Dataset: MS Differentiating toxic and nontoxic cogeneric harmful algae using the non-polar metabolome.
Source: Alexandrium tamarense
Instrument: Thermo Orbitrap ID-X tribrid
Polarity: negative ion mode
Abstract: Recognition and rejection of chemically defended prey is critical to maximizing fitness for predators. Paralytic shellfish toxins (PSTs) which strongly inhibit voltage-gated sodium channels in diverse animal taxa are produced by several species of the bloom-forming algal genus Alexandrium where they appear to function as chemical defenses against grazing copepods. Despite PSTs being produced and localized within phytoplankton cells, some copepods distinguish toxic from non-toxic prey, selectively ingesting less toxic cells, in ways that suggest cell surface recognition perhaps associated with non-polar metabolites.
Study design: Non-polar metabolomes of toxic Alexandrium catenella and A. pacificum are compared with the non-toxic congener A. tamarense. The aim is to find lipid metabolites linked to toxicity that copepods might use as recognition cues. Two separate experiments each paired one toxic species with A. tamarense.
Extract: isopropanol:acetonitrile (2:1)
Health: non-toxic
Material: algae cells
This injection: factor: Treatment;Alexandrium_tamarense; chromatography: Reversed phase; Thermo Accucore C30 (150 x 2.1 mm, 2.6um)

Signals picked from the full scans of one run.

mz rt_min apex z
1191.773 3.52 1.5e5 -
724.572 3.52 1.1e5 -
999.498 3.53 5.1e5 1
1366.977 3.53 3.9e5 1
1064.536 3.53 3.1e5 1
1557.989 3.53 2.3e5 1
877.580 3.53 2.1e5 -
225.008 3.53 2.1e5 -
1513.997 3.53 1.0e5 -
1551.064 3.54 2.6e5 1
957.580 3.55 5.8e5 1
794.508 3.55 5.3e5 1
717.495 3.55 2.3e5 1
1842.134 3.55 1.4e5 1
1625.101 3.56 6.4e5 1
839.532 3.56 6.3e5 1
666.495 3.56 1.8e5 -
739.500 3.56 1.3e5 -
1495.060 3.57 2.5e5 1
467.422 3.57 2.0e5 -
1665.958 3.57 1.9e5 -
639.438 3.57 1.7e5 1
740.504 3.57 1.0e5 -
1764.234 3.58 2.8e5 1
894.588 3.58 2.4e5 -
1981.268 3.58 1.2e5 1
1634.191 3.59 4.8e5 1
933.580 3.59 3.0e5 1
842.561 3.59 1.9e5 1
1504.150 3.59 1.6e5 1
239.060 3.59 1.4e5 -
764.545 3.59 1.4e5 -
972.603 3.60 2.7e5 1
313.079 3.60 1.6e5 -
805.559 3.60 6.4e5 1
743.487 3.60 3.0e5 -
895.591 3.60 1.5e5 -
766.524 3.60 1.1e5 1
1741.137 3.61 1.2e5 1
731.487 3.62 4.6e5 1
1499.087 3.62 2.1e5 1
1629.129 3.62 2.0e5 1
423.007 3.62 1.0e5 -
905.544 3.63 3.5e5 1
902.586 3.64 3.8e5 1
1606.031 3.64 2.1e5 1
1590.093 3.64 1.7e5 1
804.584 3.64 1.6e5 1
697.449 3.64 1.4e5 1
1494.025 3.64 1.4e5 1
806.542 3.65 5.9e5 1
883.488 3.65 4.5e5 1
759.482 3.65 3.9e5 1
660.461 3.65 2.7e5 1
760.486 3.65 2.2e5 -
951.599 3.65 1.3e5 1
1521.072 3.65 1.2e5 1
499.431 3.65 1.2e5 -
1748.107 3.65 1.1e5 1
786.501 3.65 1.1e5 -
821.553 3.66 3.8e5 1
701.500 3.66 3.0e5 -
1259.702 3.66 2.9e5 1
949.506 3.66 2.3e5 1
933.567 3.66 2.0e5 -
971.554 3.66 1.3e5 1
826.533 3.66 1.1e5 -
801.516 3.67 2.9e5 1
433.263 3.67 2.5e5 -
1633.079 3.67 1.6e5 1
355.019 3.67 1.3e5 -
1617.141 3.67 1.1e5 1
387.026 3.67 1.0e5 -
815.532 3.67 1.0e5 -
919.558 3.68 6.0e5 1
723.465 3.68 4.5e5 1
633.429 3.68 3.4e5 1
662.500 3.68 3.2e5 1
679.458 3.68 2.4e5 1
882.562 3.68 2.2e5 1
696.542 3.68 2.2e5 1
986.504 3.68 2.1e5 1
722.469 3.68 1.3e5 -
1068.487 3.68 1.2e5 1
877.512 3.68 1.0e5 -
1666.960 3.68 9.9e4 -
999.498 3.69 2.8e5 1
455.422 3.69 2.5e5 1
173.435 3.69 1.6e5 -
702.503 3.69 1.3e5 -
949.534 3.69 1.2e5 1
231.932 3.69 1.2e5 -
538.347 3.69 1.1e5 -
813.548 3.69 1.0e5 -
934.571 3.69 9.8e4 -
1017.577 3.70 6.8e5 1
864.546 3.70 5.8e5 1
786.530 3.70 4.6e5 1
1093.303 3.70 4.2e5 1
299.099 3.70 3.9e5 -
1045.576 3.70 2.7e5 1
913.498 3.70 2.6e5 1
910.536 3.70 2.5e5 1
795.527 3.70 2.4e5 -
467.422 3.70 2.0e5 -
897.642 3.70 1.6e5 1
373.010 3.70 1.4e5 -
291.008 3.70 1.3e5 -
720.448 3.70 1.3e5 1
1065.582 3.70 1.2e5 1
735.465 3.70 1.1e5 -
911.618 3.70 1.1e5 -
647.453 3.70 1.1e5 -
1361.919 3.71 4.4e5 1
293.176 3.71 2.8e5 1
345.104 3.71 2.1e5 -
693.429 3.72 4.2e5 1
823.569 3.72 3.6e5 1
958.611 3.72 1.6e5 1
695.526 3.72 4.3e5 1
664.516 3.72 2.3e5 1
608.246 3.72 2.2e5 -
845.542 3.72 1.8e5 1
811.516 3.72 1.2e5 -
513.465 3.72 9.9e4 -
358.994 3.72 9.8e4 -
628.461 3.73 6.7e5 1
863.601 3.73 6.4e5 1
867.530 3.73 5.2e5 1
815.453 3.73 2.4e5 1
813.480 3.73 2.3e5 1
1027.566 3.73 2.3e5 1
1031.561 3.73 2.2e5 1
811.464 3.73 2.2e5 -
565.360 3.73 1.4e5 -
746.507 3.73 1.3e5 -
747.510 3.73 1.2e5 -
806.498 3.73 1.2e5 1
933.539 3.74 4.2e5 1
686.476 3.74 4.1e5 1
861.499 3.74 3.0e5 1
811.498 3.74 2.2e5 1
1035.496 3.74 1.7e5 1
1161.635 3.74 1.4e5 1
783.482 3.74 1.0e5 -
782.506 3.74 9.8e4 -
817.514 3.75 5.9e5 1
1239.652 3.75 5.1e5 1
1071.633 3.75 4.4e5 1
842.579 3.75 2.5e5 1
902.637 3.75 2.2e5 1
688.516 3.75 1.7e5 -
968.684 3.75 1.7e5 1
159.975 3.75 1.6e5 -
405.017 3.75 1.5e5 -
1125.656 3.75 1.3e5 1
519.027 3.75 1.2e5 -
192.989 3.75 1.1e5 -
479.091 3.75 1.0e5 -
1081.501 3.75 1.0e5 1
837.585 3.75 1.0e5 1
875.600 3.75 9.8e4 -
455.014 3.75 9.7e4 -
808.558 3.75 9.6e4 -
887.514 3.76 5.3e5 1
882.610 3.76 2.9e5 1
809.498 3.76 1.7e5 1
963.549 3.76 1.4e5 1
933.505 3.76 1.4e5 1
1043.561 3.76 1.4e5 1
341.004 3.76 1.3e5 -
719.487 3.76 1.3e5 -
276.992 3.76 1.1e5 -
715.500 3.76 9.8e4 -
351.008 3.76 9.8e4 -
748.498 3.77 2.8e5 1
635.453 3.77 2.7e5 1
906.632 3.77 2.1e5 1
789.516 3.77 2.1e5 1
781.503 3.77 1.4e5 -
794.488 3.77 1.3e5 -
1027.583 3.77 1.1e5 -
880.599 3.78 6.4e5 -
905.544 3.78 4.6e5 1
816.519 3.78 3.1e5 1
698.469 3.78 3.0e5 -
911.482 3.78 2.3e5 -
655.458 3.78 2.2e5 -
916.535 3.78 2.1e5 -
606.474 3.78 1.8e5 -
727.500 3.78 1.5e5 -
649.422 3.78 1.1e5 -
765.516 3.78 1.1e5 -
1165.636 3.78 1.1e5 -
487.020 3.78 1.1e5 -
889.549 3.78 9.8e4 -
437.023 3.78 9.7e4 -
705.489 3.79 2.0e5 1
832.595 3.79 1.4e5 1
912.582 3.80 6.6e5 1
